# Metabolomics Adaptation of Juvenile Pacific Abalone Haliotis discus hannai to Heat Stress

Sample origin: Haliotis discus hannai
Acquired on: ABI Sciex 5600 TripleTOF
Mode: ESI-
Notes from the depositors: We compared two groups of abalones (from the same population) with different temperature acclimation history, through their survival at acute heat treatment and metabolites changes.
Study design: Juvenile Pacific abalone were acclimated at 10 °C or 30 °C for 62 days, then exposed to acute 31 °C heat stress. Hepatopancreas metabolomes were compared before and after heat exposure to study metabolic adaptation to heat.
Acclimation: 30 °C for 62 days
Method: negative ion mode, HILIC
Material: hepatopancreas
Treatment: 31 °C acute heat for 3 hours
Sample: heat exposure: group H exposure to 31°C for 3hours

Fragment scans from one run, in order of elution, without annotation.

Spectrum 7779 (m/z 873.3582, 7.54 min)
846.286 (100), 843.260 (33), 145.052 (29), 210.986 (29), 331.038 (29), 352.101 (29), 369.056 (29), 369.226 (29), 370.018 (29), 391.034 (29)

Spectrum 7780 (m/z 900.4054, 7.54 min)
873.255 (100), 840.137 (33), 860.280 (33), 61.989 (29), 138.969 (29), 141.016 (29), 186.067 (29), 304.009 (29), 333.058 (29), 351.142 (29)

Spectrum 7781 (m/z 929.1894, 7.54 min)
900.343 (100), 849.204 (33), 141.013 (29), 175.028 (29), 255.003 (29), 322.049 (29), 331.038 (29), 350.084 (29), 411.081 (29), 481.033 (29)

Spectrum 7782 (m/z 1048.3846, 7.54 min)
929.343 (100), 929.125 (50), 929.446 (50), 988.175 (50), 1004.329 (50), 43.014 (43), 247.941 (43), 257.146 (43), 295.011 (43), 327.224 (43)

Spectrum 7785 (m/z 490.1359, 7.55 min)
254.085 (100), 294.072 (100), 210.092 (50), 427.270 (50), 454.328 (50), 468.123 (50), 61.991 (43), 69.049 (43), 74.992 (43), 126.904 (43)

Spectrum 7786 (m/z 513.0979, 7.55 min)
451.326 (100), 193.038 (7), 351.050 (7), 115.006 (4), 157.023 (4), 175.040 (4), 369.045 (4), 369.217 (4), 371.202 (4), 382.232 (4)

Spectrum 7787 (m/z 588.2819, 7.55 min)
381.150 (100), 451.326 (100), 161.042 (50), 570.079 (50), 61.990 (25), 119.034 (25), 131.036 (25), 135.971 (25), 175.026 (25), 218.008 (25)

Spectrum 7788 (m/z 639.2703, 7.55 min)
233.081 (100), 588.247 (100), 621.040 (100), 141.021 (50), 311.159 (50), 381.139 (50), 423.152 (50), 595.220 (50), 88.038 (43), 118.052 (43)

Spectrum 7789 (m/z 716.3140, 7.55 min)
698.276 (100), 621.058 (25), 653.433 (25), 61.991 (21), 124.007 (21), 131.038 (21), 143.059 (21), 216.080 (21), 246.078 (21), 302.010 (21)

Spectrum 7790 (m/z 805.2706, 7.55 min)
778.597 (100), 155.002 (50), 353.183 (50), 427.104 (50), 716.233 (50), 725.171 (50), 745.121 (50), 796.323 (50), 130.017 (43), 251.086 (43)

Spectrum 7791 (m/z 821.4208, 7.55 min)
781.223 (100), 805.235 (100), 818.766 (100), 255.121 (50), 780.740 (50), 781.718 (50), 799.721 (50), 803.266 (50), 143.999 (43), 210.156 (43)

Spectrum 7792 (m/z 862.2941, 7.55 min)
821.398 (100), 113.028 (29), 175.024 (29), 257.154 (29), 312.049 (29), 312.161 (29), 313.011 (29), 350.100 (29), 358.080 (29), 369.061 (29)
